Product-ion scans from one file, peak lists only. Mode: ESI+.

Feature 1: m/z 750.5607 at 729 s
88.1121 / 100%
289.1204 / 2%

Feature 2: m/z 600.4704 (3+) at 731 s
133.0859 / 23%
177.1121 / 16%
221.1381 / 5%
284.8893 / 13%
386.8358 / 35%
404.8476 / 100%
415.2541 / 40%
600.4679 / 6%
1221.3632 / 5%
1440.5793 / 6%

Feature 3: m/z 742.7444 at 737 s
59.0493 / 9%
82.1180 / 8%
158.1610 / 8%
217.1905 / 10%
426.8359 / 17%
459.4722 / 10%
510.7672 / 54%
528.7780 / 100%
546.7888 / 71%
603.3107 / 11%

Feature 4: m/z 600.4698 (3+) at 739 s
133.0856 / 17%
177.1122 / 7%
284.8900 / 5%
386.8361 / 28%
404.8472 / 100%
404.8958 / 6%
415.2538 / 48%
600.4736 / 7%
1049.8875 / 5%
1742.2167 / 6%

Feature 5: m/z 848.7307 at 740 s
101.9789 / 5%
115.8518 / 5%
136.8705 / 4%
137.8732 / 5%
180.1024 / 40%
190.0459 / 5%
274.9222 / 6%
848.7290 / 100%

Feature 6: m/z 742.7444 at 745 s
169.1364 / 10%
258.2391 / 11%
356.8694 / 10%
398.8298 / 13%
408.8211 / 11%
510.7679 / 60%
528.7800 / 100%
540.4906 / 12%
546.7905 / 74%
735.9717 / 12%

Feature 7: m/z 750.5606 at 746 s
88.1122 / 100%
94.0928 / 3%
96.9095 / 2%
159.1370 / 2%
341.1406 / 3%
507.4346 / 3%
710.5334 / 3%

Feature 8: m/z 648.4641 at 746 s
59.0493 / 4%
92.8622 / 4%
131.9139 / 4%
265.2697 / 6%
268.1485 / 4%
374.9146 / 4%
442.2919 / 6%
463.4698 / 5%
471.1405 / 4%
648.4622 / 100%

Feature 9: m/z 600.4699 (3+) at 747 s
133.0862 / 21%
177.1121 / 12%
284.8888 / 6%
355.5280 / 4%
368.8277 / 4%
386.8364 / 28%
404.8478 / 100%
415.2537 / 40%
600.4701 / 5%
1629.3727 / 4%

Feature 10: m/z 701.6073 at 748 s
59.0498 / 6%
71.9326 / 6%
88.1120 / 7%
341.7003 / 8%
701.6086 / 100%

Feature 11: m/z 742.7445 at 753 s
77.1029 / 8%
114.8666 / 9%
336.1093 / 8%
426.8287 / 13%
455.1513 / 9%
510.7672 / 37%
528.7790 / 100%
546.7861 / 72%
551.5097 / 9%
644.4017 / 8%

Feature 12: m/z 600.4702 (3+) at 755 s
133.0855 / 21%
177.1121 / 13%
284.8888 / 7%
386.8376 / 32%
404.8480 / 100%
415.2538 / 44%
502.8268 / 4%
520.1584 / 3%
600.4774 / 5%
1220.2310 / 4%

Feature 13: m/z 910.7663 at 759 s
104.8572 / 71%
202.8163 / 94%
239.9224 / 80%
251.7912 / 85%
280.7310 / 100%
329.3469 / 93%
410.4391 / 97%
482.2465 / 97%

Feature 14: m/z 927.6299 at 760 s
140.9530 / 5%
157.0815 / 4%
184.0734 / 26%
491.6921 / 5%
661.6127 / 6%
927.6328 / 100%

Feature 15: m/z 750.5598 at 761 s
88.1122 / 100%
164.1547 / 2%
268.1681 / 2%
604.8193 / 2%
684.0492 / 3%

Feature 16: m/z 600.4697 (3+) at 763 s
133.0856 / 20%
177.1119 / 17%
284.8891 / 14%
371.2296 / 5%
386.8384 / 37%
404.8481 / 100%
415.2532 / 55%
665.6563 / 4%
911.0549 / 4%
1227.7095 / 5%

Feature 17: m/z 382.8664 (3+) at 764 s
142.9481 / 9%
164.9301 / 65%
244.8961 / 5%
262.9068 / 17%
266.8783 / 49%
284.8889 / 100%
346.8452 / 5%
364.8551 / 6%
382.8676 / 2%

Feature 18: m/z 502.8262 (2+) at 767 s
88.1122 / 21%
164.9300 / 24%
266.8787 / 17%
284.8888 / 58%
306.8720 / 10%
368.8269 / 25%
382.8664 / 2%
386.8370 / 100%
388.1156 / 2%
404.8475 / 72%

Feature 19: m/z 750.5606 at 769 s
88.1122 / 100%
151.0613 / 2%
197.9871 / 2%
331.2510 / 2%
453.5519 / 2%

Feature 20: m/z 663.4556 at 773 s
205.2392 / 4%
234.1140 / 4%
439.2048 / 8%
441.8824 / 4%
454.3962 / 4%
495.2660 / 100%
548.1812 / 4%
551.3286 / 96%
607.3949 / 46%
608.7212 / 4%

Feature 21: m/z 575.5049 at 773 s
69.0700 / 10%
81.0698 / 18%
83.0855 / 18%
95.0857 / 15%
97.1014 / 11%
109.1020 / 12%
121.1015 / 10%
153.1253 / 8%
237.2213 / 12%
575.5031 / 100%

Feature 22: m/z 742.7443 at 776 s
176.0563 / 8%
426.8328 / 12%
430.2005 / 8%
482.2030 / 8%
499.5589 / 8%
510.7662 / 46%
521.1962 / 10%
528.7784 / 100%
546.7891 / 66%

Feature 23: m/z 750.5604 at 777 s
71.8839 / 2%
82.9014 / 2%
88.1122 / 100%
161.9864 / 2%
197.2368 / 2%
341.9106 / 2%
354.9211 / 3%

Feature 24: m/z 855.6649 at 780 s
81.0488 / 10%
87.9420 / 9%
177.2047 / 10%
206.2078 / 10%
266.1800 / 10%
451.4066 / 11%
794.7264 / 11%
855.6672 / 100%

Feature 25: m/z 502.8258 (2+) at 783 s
88.1121 / 16%
164.9299 / 30%
266.8778 / 18%
284.8887 / 65%
288.8602 / 3%
306.8714 / 13%
368.8250 / 25%
382.8647 / 4%
386.8372 / 100%
404.8477 / 79%

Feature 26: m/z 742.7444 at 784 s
66.0412 / 7%
77.9940 / 8%
395.8268 / 9%
503.5417 / 9%
510.7697 / 38%
528.7785 / 100%
546.7911 / 77%
579.5353 / 10%

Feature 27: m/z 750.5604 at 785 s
88.1122 / 100%
183.8095 / 3%
362.2336 / 3%
384.1711 / 3%
505.2692 / 3%
534.7662 / 2%
733.4123 / 3%

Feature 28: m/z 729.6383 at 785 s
54.4423 / 6%
64.9511 / 7%
66.6184 / 7%
91.3671 / 12%
97.8011 / 8%
125.5809 / 9%
153.2967 / 9%
167.4187 / 9%
729.6360 / 100%

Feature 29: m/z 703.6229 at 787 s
52.9936 / 5%
58.0544 / 5%
65.0743 / 5%
95.0534 / 6%
95.8540 / 6%
117.1325 / 6%
174.0119 / 6%
287.8041 / 7%
703.6221 / 100%

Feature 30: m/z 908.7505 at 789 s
197.0813 / 100%
220.8746 / 26%
448.7361 / 28%
553.1420 / 32%
729.3276 / 36%
751.5712 / 32%

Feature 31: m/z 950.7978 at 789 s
75.0892 / 4%
88.1122 / 100%
155.0855 / 4%
232.9616 / 4%
289.0951 / 4%
400.0552 / 4%
444.3690 / 4%
571.5360 / 4%
739.2762 / 4%
780.5947 / 5%

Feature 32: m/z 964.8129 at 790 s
102.1278 / 100%
165.1218 / 7%
403.7766 / 7%
710.9023 / 7%

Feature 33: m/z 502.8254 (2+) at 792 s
88.1122 / 35%
164.9300 / 29%
266.8778 / 18%
284.8891 / 54%
288.8608 / 4%
306.8712 / 10%
368.8266 / 25%
386.8376 / 100%
404.8481 / 68%
735.1004 / 3%

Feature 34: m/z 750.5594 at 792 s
72.9123 / 2%
88.1122 / 100%
89.9732 / 2%
130.0451 / 2%
299.0616 / 2%
414.5096 / 3%
483.0595 / 3%

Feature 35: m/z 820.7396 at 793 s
64.3007 / 17%
64.3161 / 16%
72.3865 / 16%
91.3670 / 100%
111.6562 / 18%
153.5662 / 16%
170.9795 / 23%
190.4396 / 22%
633.5844 / 21%

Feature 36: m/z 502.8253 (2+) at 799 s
88.1121 / 24%
164.9298 / 22%
262.9049 / 2%
266.8784 / 19%
284.8887 / 55%
306.8707 / 15%
368.8264 / 26%
386.8367 / 100%
404.8475 / 74%
404.9023 / 3%

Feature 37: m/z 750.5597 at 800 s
59.0495 / 3%
77.9186 / 2%
88.1121 / 100%
294.6776 / 2%

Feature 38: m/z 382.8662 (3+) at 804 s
142.9482 / 8%
164.9301 / 70%
244.8958 / 6%
262.9069 / 17%
266.8784 / 43%
284.8890 / 100%
346.8452 / 4%
364.8552 / 6%
382.8657 / 3%

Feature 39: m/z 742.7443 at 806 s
59.0495 / 13%
198.0035 / 8%
261.1957 / 10%
489.8019 / 10%
510.7665 / 37%
528.7787 / 100%
546.7888 / 72%
604.3871 / 9%
625.4414 / 10%
626.6132 / 9%

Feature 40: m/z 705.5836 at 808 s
63.0114 / 1%
71.9412 / 1%
350.6635 / 1%
355.3651 / 1%
566.8189 / 1%
696.9561 / 1%
705.5831 / 100%

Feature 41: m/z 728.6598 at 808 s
83.0599 / 100%
90.0922 / 77%
175.2058 / 99%
467.1508 / 82%
541.0352 / 95%
688.6063 / 99%

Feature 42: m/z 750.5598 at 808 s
88.1122 / 100%
128.1599 / 2%
365.2280 / 2%
543.4767 / 3%

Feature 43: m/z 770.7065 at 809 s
88.1122 / 100%

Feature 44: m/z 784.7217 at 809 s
85.1013 / 3%
102.1278 / 100%
111.9648 / 3%
169.9818 / 2%
271.8109 / 3%
283.2482 / 3%

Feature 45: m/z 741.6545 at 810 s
59.0608 / 100%
61.9698 / 4%
68.3063 / 4%
75.4821 / 4%
75.8012 / 5%
91.3746 / 20%
99.5466 / 4%
136.3634 / 5%
137.7510 / 4%
217.5203 / 4%

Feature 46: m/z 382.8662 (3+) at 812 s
91.3669 / 2%
142.9481 / 9%
164.9301 / 71%
244.8956 / 6%
262.9068 / 19%
266.8784 / 42%
284.8889 / 100%
346.8441 / 5%
364.8553 / 6%
382.8657 / 2%

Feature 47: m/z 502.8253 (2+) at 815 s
88.1121 / 30%
164.9299 / 25%
262.9067 / 3%
266.8784 / 21%
284.8889 / 64%
306.8706 / 11%
368.8270 / 29%
382.8637 / 4%
386.8372 / 100%
404.8477 / 89%

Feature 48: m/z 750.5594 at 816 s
88.1121 / 100%
462.3159 / 2%
558.8322 / 3%
587.0363 / 4%

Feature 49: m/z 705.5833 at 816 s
118.9001 / 4%
168.0093 / 4%
208.2102 / 4%
541.8001 / 5%
705.5845 / 100%

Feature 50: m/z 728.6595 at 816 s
53.0265 / 56%
306.8268 / 85%
324.8123 / 100%
325.2469 / 82%
349.7850 / 82%
544.0818 / 92%
552.5321 / 95%

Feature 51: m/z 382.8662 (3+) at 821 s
142.9483 / 9%
164.9301 / 66%
244.8962 / 5%
262.9069 / 20%
266.8785 / 42%
284.8889 / 100%
346.8444 / 4%
364.8548 / 5%
382.8661 / 2%

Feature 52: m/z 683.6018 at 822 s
52.8926 / 4%
55.0181 / 24%
89.0055 / 26%
115.0215 / 21%
140.1744 / 5%
143.0165 / 100%
354.9899 / 5%
370.2031 / 5%
398.9150 / 5%
562.5922 / 5%

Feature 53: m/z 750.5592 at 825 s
88.1122 / 100%
99.0524 / 2%
156.9216 / 2%
385.9907 / 3%
469.6588 / 2%

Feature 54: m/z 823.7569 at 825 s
76.9338 / 43%
79.9197 / 43%
240.8047 / 49%
273.8456 / 44%
397.7382 / 43%
522.4574 / 62%
523.4615 / 59%
551.4925 / 100%
597.6774 / 58%

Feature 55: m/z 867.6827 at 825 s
80.9784 / 50%
88.1123 / 100%
173.2111 / 50%
212.0499 / 52%
276.2553 / 53%
583.8564 / 54%
696.3770 / 74%
787.2151 / 56%

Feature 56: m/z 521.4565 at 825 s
57.0701 / 14%
81.0700 / 11%
95.0855 / 17%
156.2024 / 10%
191.8329 / 10%
200.0442 / 11%
521.4571 / 100%

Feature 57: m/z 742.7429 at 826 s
229.1049 / 7%
300.3144 / 8%
437.1126 / 7%
492.7573 / 9%
510.7652 / 36%
528.7782 / 100%
533.8796 / 8%
546.7908 / 54%
609.4901 / 8%
698.5631 / 9%

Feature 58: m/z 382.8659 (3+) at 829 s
142.9483 / 9%
164.9301 / 68%
244.8968 / 7%
262.9068 / 18%
266.8785 / 46%
284.8890 / 100%
346.8444 / 4%
364.8553 / 5%
382.8651 / 2%

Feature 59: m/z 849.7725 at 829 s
138.0091 / 56%
367.0825 / 59%
463.9873 / 64%
548.4741 / 65%
577.5057 / 100%

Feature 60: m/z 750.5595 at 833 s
88.1122 / 100%
361.9290 / 2%
404.8387 / 3%
438.1899 / 2%
484.3707 / 3%
696.4016 / 3%

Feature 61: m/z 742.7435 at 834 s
75.8966 / 8%
123.9004 / 7%
235.0042 / 8%
361.7961 / 9%
510.7675 / 46%
528.7784 / 100%
546.7910 / 60%

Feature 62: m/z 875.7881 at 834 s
79.0543 / 72%
107.9513 / 63%
131.1233 / 72%
192.2272 / 70%
790.6059 / 100%

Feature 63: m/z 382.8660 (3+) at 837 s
142.9479 / 9%
164.9302 / 64%
244.8961 / 8%
262.9070 / 16%
266.8784 / 42%
284.8889 / 100%
346.8435 / 4%
364.8546 / 4%
382.8664 / 2%

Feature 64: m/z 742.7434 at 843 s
89.8676 / 7%
94.9005 / 9%
329.0846 / 8%
426.8311 / 15%
468.0827 / 8%
510.7659 / 44%
528.7807 / 100%
546.7880 / 73%

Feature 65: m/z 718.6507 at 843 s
68.1560 / 86%
75.5800 / 85%
181.6887 / 74%
182.2687 / 79%
304.2627 / 94%
553.9515 / 100%

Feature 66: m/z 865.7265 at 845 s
60.0810 / 5%
704.2800 / 5%
738.9273 / 5%
754.9775 / 5%
756.2612 / 5%
865.7249 / 100%

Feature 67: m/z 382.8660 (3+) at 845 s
142.9482 / 9%
164.9301 / 63%
244.8965 / 6%
262.9068 / 16%
266.8783 / 42%
284.8889 / 100%
346.8451 / 4%
364.8541 / 5%
382.8650 / 2%

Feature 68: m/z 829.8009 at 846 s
71.0855 / 4%
81.0698 / 2%
95.0854 / 8%
133.0882 / 2%
225.2215 / 8%
272.2952 / 4%
523.4737 / 48%
570.4609 / 4%
570.5474 / 100%
607.5664 / 2%

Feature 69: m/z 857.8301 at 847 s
67.4397 / 75%
115.4586 / 83%
231.3844 / 89%
299.0171 / 85%
334.8395 / 100%
384.9788 / 92%
446.5900 / 94%

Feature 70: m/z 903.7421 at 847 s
88.1123 / 12%
99.8593 / 9%
577.5235 / 12%
858.3336 / 12%
883.9969 / 12%
903.7485 / 100%

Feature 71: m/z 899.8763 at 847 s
88.0759 / 2%
88.1122 / 100%
578.5242 / 2%

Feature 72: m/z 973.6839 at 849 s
71.8973 / 3%
111.0169 / 3%
135.1656 / 3%
142.9482 / 100%
165.9360 / 4%
253.1539 / 3%
413.9523 / 4%
490.4207 / 3%
497.7933 / 4%
853.7305 / 37%

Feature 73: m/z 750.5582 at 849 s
88.1122 / 100%
112.1253 / 2%
121.1305 / 2%
148.0646 / 2%
158.9237 / 2%
252.8850 / 2%
552.4707 / 3%
621.6995 / 3%
732.7549 / 5%

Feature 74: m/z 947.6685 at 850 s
88.1121 / 19%
142.9482 / 100%
169.1861 / 3%
173.9426 / 3%
206.8044 / 4%
282.9548 / 3%
473.0068 / 4%
827.7071 / 31%

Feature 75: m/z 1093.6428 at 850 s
90.0810 / 6%
127.0666 / 7%
130.1588 / 6%
164.9301 / 100%
244.8960 / 45%
262.9066 / 93%
397.3835 / 8%
401.7154 / 8%
853.7258 / 26%
941.8257 / 9%

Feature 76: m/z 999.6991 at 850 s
95.0428 / 5%
142.9480 / 100%
323.1420 / 7%
879.7451 / 50%
879.8978 / 8%
922.2158 / 6%

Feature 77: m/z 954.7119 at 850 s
74.0449 / 10%
115.0712 / 10%
142.8174 / 10%
142.9481 / 100%
155.0775 / 10%
346.6949 / 10%
574.0179 / 11%

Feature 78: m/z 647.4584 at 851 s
53.0956 / 3%
80.5528 / 3%
92.1705 / 4%
119.8389 / 3%
143.6915 / 4%
189.3302 / 4%
647.4595 / 100%

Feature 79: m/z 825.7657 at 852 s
524.4763 / 28%
525.4785 / 23%
526.4854 / 27%
550.4917 / 70%
551.4941 / 98%
552.4993 / 100%
553.5123 / 57%
554.5116 / 22%
579.5234 / 62%
652.1855 / 20%

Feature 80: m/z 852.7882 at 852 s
74.0966 / 54%
223.7394 / 53%
271.8494 / 52%
300.0745 / 68%
372.7846 / 49%
552.4977 / 80%
571.4662 / 100%
578.5130 / 66%
579.5292 / 66%
756.9184 / 66%

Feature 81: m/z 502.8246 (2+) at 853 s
88.1122 / 10%
164.9300 / 26%
266.8782 / 20%
284.8889 / 65%
306.8707 / 18%
368.8269 / 26%
382.8660 / 3%
386.8372 / 100%
404.8481 / 80%
404.9019 / 3%

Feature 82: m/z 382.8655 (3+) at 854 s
142.9481 / 9%
164.9301 / 70%
244.8961 / 7%
262.9069 / 19%
266.8782 / 48%
284.8889 / 100%
346.8461 / 3%
364.8541 / 5%
382.8661 / 2%

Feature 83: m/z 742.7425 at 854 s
77.1090 / 6%
98.8754 / 8%
247.1685 / 7%
408.8167 / 9%
426.8281 / 12%
510.7683 / 43%
528.7770 / 100%
546.7886 / 74%
697.8298 / 8%

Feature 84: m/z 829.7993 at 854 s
109.9191 / 6%
123.1177 / 7%
386.7990 / 7%
413.1159 / 8%
523.4692 / 32%
570.5459 / 100%

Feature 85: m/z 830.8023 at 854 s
177.8372 / 20%
265.3295 / 18%
472.1285 / 22%
571.5465 / 100%

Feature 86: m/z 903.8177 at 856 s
65.9304 / 38%
75.0197 / 41%
197.9388 / 48%
322.6602 / 50%
358.2742 / 48%
604.5322 / 100%
750.1070 / 61%

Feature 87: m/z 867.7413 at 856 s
163.9935 / 3%
428.2776 / 3%
585.4829 / 7%
791.8852 / 4%
867.7418 / 100%

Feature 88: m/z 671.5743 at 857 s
60.9145 / 5%
64.9301 / 6%
140.8472 / 5%
140.9966 / 5%
303.2293 / 53%
369.3540 / 5%
671.5764 / 100%

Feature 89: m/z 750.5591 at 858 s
88.1122 / 100%
129.9530 / 2%
481.9018 / 3%
528.3460 / 3%

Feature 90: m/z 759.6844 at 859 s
194.0884 / 7%
537.5366 / 8%
677.1139 / 7%
687.7367 / 8%
759.6855 / 100%

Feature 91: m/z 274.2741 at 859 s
109.9844 / 1%
167.2151 / 1%
274.2740 / 100%

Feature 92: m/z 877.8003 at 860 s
77.0067 / 75%
121.9717 / 82%
623.9011 / 100%
736.1215 / 92%

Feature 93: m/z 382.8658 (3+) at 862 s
142.9481 / 9%
164.9301 / 66%
244.8959 / 7%
262.9070 / 17%
266.8784 / 42%
284.8889 / 100%
346.8442 / 4%
364.8545 / 5%

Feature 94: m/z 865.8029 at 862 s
63.0860 / 55%
86.0754 / 55%
140.9489 / 60%
235.9974 / 68%
327.1519 / 59%
583.0956 / 100%
649.2174 / 69%
754.1104 / 76%
840.7921 / 71%

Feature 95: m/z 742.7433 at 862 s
191.0793 / 6%
192.9210 / 7%
426.8282 / 24%
448.8130 / 10%
473.8999 / 7%
510.7637 / 39%
528.7770 / 100%
546.7882 / 71%
572.9189 / 8%
623.4033 / 8%

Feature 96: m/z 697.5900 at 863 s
55.9630 / 15%
151.0198 / 18%
288.7838 / 17%
313.0940 / 20%
329.2447 / 91%
349.4281 / 19%
482.5653 / 18%
547.6498 / 20%
697.5885 / 100%

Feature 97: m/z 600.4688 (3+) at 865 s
133.0862 / 25%
177.1122 / 14%
221.1386 / 3%
284.8887 / 6%
386.8373 / 28%
404.8479 / 100%
415.2538 / 49%
600.4724 / 13%
1270.0024 / 4%
1358.6478 / 4%

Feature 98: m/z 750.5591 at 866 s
55.6568 / 2%
67.8627 / 2%
88.1122 / 100%
91.3744 / 12%
150.2543 / 2%
239.8940 / 2%
262.5845 / 2%
352.6860 / 2%

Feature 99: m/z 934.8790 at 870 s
74.0967 / 12%
75.3607 / 2%
77.4542 / 2%
85.1012 / 3%
102.1278 / 100%
140.6662 / 2%

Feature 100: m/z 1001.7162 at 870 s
124.9377 / 3%
142.9483 / 100%
305.3635 / 2%
422.2004 / 2%
431.0882 / 2%
467.7726 / 2%
656.0477 / 2%
738.1614 / 3%
881.7579 / 43%

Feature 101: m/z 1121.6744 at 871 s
142.9486 / 5%
164.9303 / 100%
171.0830 / 4%
244.8965 / 38%
262.9075 / 83%
725.0865 / 4%
771.5098 / 4%
881.7553 / 35%
979.7158 / 4%
1095.5002 / 4%

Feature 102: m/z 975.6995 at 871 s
88.1121 / 18%
128.0807 / 2%
129.0383 / 2%
142.9482 / 100%
310.0997 / 2%
573.4946 / 3%
855.7421 / 32%

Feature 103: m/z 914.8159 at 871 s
91.3747 / 100%
107.2198 / 19%
122.1826 / 20%
181.1768 / 16%
193.7472 / 17%
213.5199 / 20%
291.2148 / 20%
492.6698 / 22%

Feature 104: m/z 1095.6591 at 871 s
142.9477 / 5%
164.9301 / 100%
244.8962 / 28%
262.9071 / 69%
270.2873 / 6%
486.5381 / 5%
553.2067 / 6%
553.3733 / 6%
771.5525 / 6%
855.7259 / 18%

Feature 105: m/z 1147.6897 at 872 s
147.0085 / 8%
164.9299 / 100%
244.8965 / 25%
262.9074 / 79%
633.3980 / 9%
907.7615 / 38%

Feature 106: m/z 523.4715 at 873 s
57.0702 / 13%
71.0859 / 17%
85.1014 / 17%
109.1011 / 18%
211.2064 / 13%
317.6733 / 14%
370.2859 / 14%
375.2125 / 15%
394.3006 / 14%
523.4742 / 100%

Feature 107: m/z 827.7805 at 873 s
71.0853 / 7%
266.2444 / 7%
297.9824 / 6%
526.4786 / 11%
552.5053 / 56%
553.5106 / 100%
554.5151 / 54%
603.0175 / 6%
736.1609 / 7%
792.6084 / 6%

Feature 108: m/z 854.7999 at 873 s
551.5026 / 39%
552.5005 / 37%
553.5065 / 100%
554.5089 / 91%
573.4863 / 41%
577.5173 / 38%
579.5243 / 95%
580.5248 / 80%
581.5304 / 96%
599.4971 / 96%

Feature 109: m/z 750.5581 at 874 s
54.9565 / 2%
88.1122 / 100%
148.1714 / 3%
175.9323 / 2%
231.2686 / 3%
305.1923 / 3%
432.2403 / 3%
566.9194 / 3%
619.2663 / 3%

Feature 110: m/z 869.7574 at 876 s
61.3665 / 3%
76.4768 / 3%
84.3862 / 3%
91.3754 / 11%
103.6808 / 3%
104.1106 / 3%
117.7633 / 3%
140.5699 / 3%
577.5145 / 5%
869.7563 / 100%

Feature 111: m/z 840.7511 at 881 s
62.9082 / 4%
71.0856 / 3%
158.1108 / 4%
552.5050 / 14%
553.5101 / 8%
566.5222 / 17%
567.5232 / 24%
840.7502 / 100%

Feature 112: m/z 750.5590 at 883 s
59.0494 / 3%
75.0833 / 2%
75.8976 / 2%
88.1122 / 100%
117.9575 / 2%
297.9066 / 2%
341.8977 / 2%
473.6942 / 3%
548.5287 / 3%

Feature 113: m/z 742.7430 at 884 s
262.9137 / 6%
276.7472 / 5%
386.8350 / 5%
396.4201 / 6%
408.8204 / 9%
426.8300 / 9%
448.8102 / 10%
510.7695 / 51%
528.7774 / 100%
546.7891 / 61%

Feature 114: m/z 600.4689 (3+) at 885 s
133.0861 / 21%
177.1120 / 14%
284.8898 / 12%
386.8375 / 30%
404.8476 / 100%
415.2539 / 38%
600.4733 / 10%
633.3840 / 3%
930.6971 / 4%
1036.5753 / 3%

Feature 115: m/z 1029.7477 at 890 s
95.8548 / 5%
142.9482 / 100%
188.1575 / 5%
293.1072 / 6%
335.1791 / 5%
421.2774 / 5%
573.2996 / 6%
649.8707 / 6%
754.1470 / 6%
909.7831 / 40%

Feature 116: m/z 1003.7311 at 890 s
88.1122 / 6%
89.9785 / 4%
106.9403 / 3%
142.9482 / 100%
260.0226 / 4%
341.2343 / 4%
883.7729 / 35%

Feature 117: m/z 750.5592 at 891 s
63.9641 / 2%
88.1122 / 100%
230.2507 / 3%
273.8823 / 3%
483.8738 / 3%
743.5256 / 3%

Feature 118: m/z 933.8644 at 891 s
98.1044 / 24%
186.9005 / 21%
308.0481 / 23%
340.2978 / 24%
397.3725 / 28%
605.5436 / 50%
606.5490 / 32%
632.5660 / 86%
633.5734 / 99%
634.5761 / 100%

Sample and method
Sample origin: Homo sapiens
Instrument: Thermo Q Exactive Orbitrap
Study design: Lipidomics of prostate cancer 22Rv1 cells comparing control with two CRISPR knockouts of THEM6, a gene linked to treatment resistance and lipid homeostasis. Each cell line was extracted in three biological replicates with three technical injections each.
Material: prostate cancer cells
Genotype: wild type control
Extract: butanol-methanol 1:1
Strain: 22Rv1
Run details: condition: 22rv1_CTL
Project: THEM6-mediated lipid remodelling sustains stress resistance in cancer (Part 2)
